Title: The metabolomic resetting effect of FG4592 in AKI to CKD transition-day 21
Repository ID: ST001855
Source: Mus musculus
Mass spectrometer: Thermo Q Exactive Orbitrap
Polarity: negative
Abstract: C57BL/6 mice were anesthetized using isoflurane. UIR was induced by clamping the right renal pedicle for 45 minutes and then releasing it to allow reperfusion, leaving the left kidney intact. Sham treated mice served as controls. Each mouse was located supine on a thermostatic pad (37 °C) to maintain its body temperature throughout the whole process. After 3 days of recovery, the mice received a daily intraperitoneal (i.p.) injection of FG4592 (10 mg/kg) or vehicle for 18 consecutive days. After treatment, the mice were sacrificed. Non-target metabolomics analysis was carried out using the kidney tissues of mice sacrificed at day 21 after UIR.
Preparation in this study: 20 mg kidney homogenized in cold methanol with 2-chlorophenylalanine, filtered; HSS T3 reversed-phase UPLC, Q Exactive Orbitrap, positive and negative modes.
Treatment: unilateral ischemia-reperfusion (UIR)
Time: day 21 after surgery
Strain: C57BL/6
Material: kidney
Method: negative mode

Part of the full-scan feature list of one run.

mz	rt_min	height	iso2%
134.046	2.67	2.9e5	-
196.903	2.67	1.3e5	-
131.983	2.68	4.7e4	-
145.097	2.70	2.0e5	-
134.893	2.71	8.5e5	-
151.025	2.71	5.4e5	-
117.927	2.71	1.4e5	-
138.055	2.72	1.0e5	-
118.050	2.73	4.8e5	-
137.023	2.73	2.7e5	-
160.975	2.73	2.4e5	-
117.018	2.73	2.3e5	-
144.065	2.73	2.2e5	-
278.125	2.73	1.8e5	-
147.029	2.73	1.5e5	-
156.065	2.73	1.1e5	-
104.042	2.73	8.6e4	-
188.092	2.73	7.1e4	-
159.981	2.73	4.6e4	-
167.045	2.73	3.8e4	-
245.078	2.75	4.7e4	-
243.062	2.76	4.8e5	-
281.055	2.76	3.8e4	-
130.982	2.77	3.0e5	-
112.016	2.77	3.6e4	-
104.034	2.79	3.6e5	-
148.043	2.79	3.6e5	-
117.018	2.79	2.4e5	-
151.025	2.79	5.2e5	-
130.982	2.81	3.0e5	-
226.966	2.81	3.6e4	-
288.937	2.81	5.1e4	-
147.029	2.82	1.3e5	-
130.050	2.84	2.4e5	-
144.065	2.84	2.0e5	-
256.919	2.84	4.0e4	-
137.023	2.85	2.7e5	-
131.034	2.85	2.6e5	-
125.034	2.85	1.6e5	-
129.037	2.85	1.4e5	-
